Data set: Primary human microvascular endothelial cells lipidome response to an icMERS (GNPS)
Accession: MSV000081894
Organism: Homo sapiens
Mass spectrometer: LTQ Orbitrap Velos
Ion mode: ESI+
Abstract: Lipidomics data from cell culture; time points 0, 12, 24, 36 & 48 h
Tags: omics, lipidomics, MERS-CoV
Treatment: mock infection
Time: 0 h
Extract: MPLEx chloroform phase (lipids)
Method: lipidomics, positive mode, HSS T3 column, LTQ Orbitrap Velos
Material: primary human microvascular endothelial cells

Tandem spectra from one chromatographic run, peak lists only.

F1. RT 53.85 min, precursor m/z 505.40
ProductMz    Rel. Int.
=========================
123.042      7.5
165.113      6.7
326.339      9.5
445.509      4.6
446.418      4.9
447.356      8.6
449.383      23.9
469.469      11.0
487.491      100.0
488.446      12.9

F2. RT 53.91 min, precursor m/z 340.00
ProductMz    Rel. Int.
=========================
91.008       8.7
95.085       4.0
105.024      6.0
121.019      7.1
130.991      100.0
196.982      13.7
218.984      9.5
230.020      8.4
276.042      77.1
340.003      86.2

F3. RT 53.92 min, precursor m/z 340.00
ProductMz    Rel. Int.
=========================
95.109       10.9
104.084      21.2
109.142      11.4
219.051      16.1
247.279      12.1
262.977      21.6
276.138      100.0
304.332      10.0
321.395      14.3
322.318      68.1

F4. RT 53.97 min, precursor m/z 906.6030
ProductMz    Rel. Int.
=========================
309.287      13.0
633.448      16.5
846.689      48.9
847.695      19.2
848.852      11.8
872.827      11.8
876.360      12.3
877.300      20.3
888.764      100.0
889.723      12.2

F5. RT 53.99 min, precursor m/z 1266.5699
ProductMz    Rel. Int.
=========================
307.334      36.4
309.317      89.8
635.842      37.6
784.568      100.0
785.677      96.8
966.529      51.8
975.852      40.5
1095.265     74.2
1229.733     54.3
1249.120     64.2

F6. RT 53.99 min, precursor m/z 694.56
ProductMz    Rel. Int.
=========================
184.072      100.0
185.076      27.9
186.077      13.1
694.557      6.7

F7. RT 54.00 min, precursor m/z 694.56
ProductMz    Rel. Int.
=========================
184.088      100.0
185.031      28.1
186.069      10.7

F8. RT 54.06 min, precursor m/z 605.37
ProductMz    Rel. Int.
=========================
265.229      13.6
267.231      4.2
321.284      3.1
493.265      3.4
549.295      100.0
587.545      3.5

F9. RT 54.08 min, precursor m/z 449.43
ProductMz    Rel. Int.
=========================
225.200      21.0
239.215      21.0
267.222      28.1
281.258      24.5
295.266      26.7
309.278      35.9
323.286      28.7
365.353      31.7
379.370      22.8
431.449      100.0

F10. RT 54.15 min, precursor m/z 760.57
ProductMz    Rel. Int.
=========================
184.053      100.0
185.062      24.0
186.060      10.3

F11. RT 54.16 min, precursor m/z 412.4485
ProductMz    Rel. Int.
=========================
156.148      16.1
296.368      33.0
356.428      49.6
394.456      100.0
395.469      39.5

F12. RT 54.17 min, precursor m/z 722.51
ProductMz    Rel. Int.
=========================
184.084      12.6
185.063      3.2
359.289      31.2
364.288      100.0
581.622      3.4
704.586      17.5

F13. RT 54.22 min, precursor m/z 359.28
ProductMz    Rel. Int.
=========================
135.054      92.0
185.158      35.5
191.215      48.8
197.040      35.1
201.207      30.6
247.122      60.9
267.245      69.3
303.160      33.5
341.367      100.0
342.247      48.4

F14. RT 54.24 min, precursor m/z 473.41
ProductMz    Rel. Int.
=========================
134.959      37.6
135.969      15.1
137.021      15.0
247.081      15.5
248.132      23.2
249.112      19.3
359.410      15.7
360.314      69.4
361.238      100.0
417.283      16.8

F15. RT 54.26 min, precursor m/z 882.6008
ProductMz    Rel. Int.
=========================
184.130      22.6
504.497      18.6
600.443      26.7
697.581      26.0
822.627      70.3
823.680      47.4
824.657      27.2
848.754      35.5
864.726      100.0
865.598      24.3

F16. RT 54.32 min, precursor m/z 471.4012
ProductMz    Rel. Int.
=========================
113.119      3.5
134.988      38.3
201.133      5.4
247.104      30.0
359.196      100.0

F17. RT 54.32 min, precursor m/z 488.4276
ProductMz    Rel. Int.
=========================
470.541      13.3
471.569      100.0

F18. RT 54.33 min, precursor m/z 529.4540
ProductMz    Rel. Int.
=========================
217.093      8.4
220.173      13.3
221.143      6.4
249.294      9.8
412.506      33.1
445.475      6.7
466.572      10.5
473.391      8.3
511.504      100.0
512.321      17.7

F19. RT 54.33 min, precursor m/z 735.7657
ProductMz    Rel. Int.
=========================
124.999      4.8
184.072      100.0
185.076      9.7
186.077      4.7
368.387      62.0
369.390      64.2

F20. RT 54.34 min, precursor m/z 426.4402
ProductMz    Rel. Int.
=========================
109.100      38.5
179.000      89.7
194.995      76.9
210.989      61.4
247.063      100.0
263.056      81.5
265.073      68.3
279.088      37.7
396.418      66.5
408.418      52.7

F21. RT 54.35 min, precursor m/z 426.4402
ProductMz    Rel. Int.
=========================
179.052      29.7
195.022      28.6
247.114      59.5
259.255      56.7
261.099      64.1
263.119      21.0
329.102      52.5
370.364      35.5
408.378      100.0
409.472      44.6

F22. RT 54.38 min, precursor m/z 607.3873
ProductMz    Rel. Int.
=========================
495.251      11.9
551.321      100.0

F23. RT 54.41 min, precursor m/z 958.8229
ProductMz    Rel. Int.
=========================
227.246      19.0
307.309      68.9
308.299      60.0
309.256      41.5
616.802      21.5
665.803      21.0
746.853      25.4
929.206      18.3
940.989      100.0
941.935      46.6

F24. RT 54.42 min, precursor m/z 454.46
ProductMz    Rel. Int.
=========================
114.091      20.9
336.360      24.8
338.377      6.8
352.393      12.8
354.371      12.0
380.422      9.9
394.402      100.0
424.449      17.2
436.449      15.2
454.458      34.9

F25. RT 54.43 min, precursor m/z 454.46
ProductMz    Rel. Int.
=========================
123.112      9.3
167.162      10.5
380.422      8.1
394.440      74.5
396.478      4.7
398.469      5.7
408.443      4.4
419.427      100.0
436.478      23.7
437.448      50.0

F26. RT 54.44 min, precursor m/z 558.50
ProductMz    Rel. Int.
=========================
149.059      18.2
219.137      13.5
259.205      16.9
269.301      15.3
296.330      22.4
445.285      24.2
446.287      100.0
453.129      12.2
502.355      28.6
512.539      11.8

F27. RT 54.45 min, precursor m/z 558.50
ProductMz    Rel. Int.
=========================
447.345      11.0
500.553      11.2
501.484      17.6
502.428      87.2
503.442      9.9
522.438      7.8
523.406      14.1
539.474      14.1
540.520      100.0
541.485      57.5

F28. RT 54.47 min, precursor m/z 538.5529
ProductMz    Rel. Int.
=========================
364.383      5.3
502.686      3.3
503.527      5.4
520.648      64.6
521.470      100.0
522.197      4.0

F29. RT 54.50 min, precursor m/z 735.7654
ProductMz    Rel. Int.
=========================
184.072      72.1
185.076      12.1
368.387      100.0

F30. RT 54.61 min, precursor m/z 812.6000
ProductMz    Rel. Int.
=========================
184.062      100.0
185.063      23.9
186.078      7.6
207.989      3.5
605.627      4.7
627.629      83.5
671.640      3.0
714.674      3.4
725.574      4.5
753.556      9.3
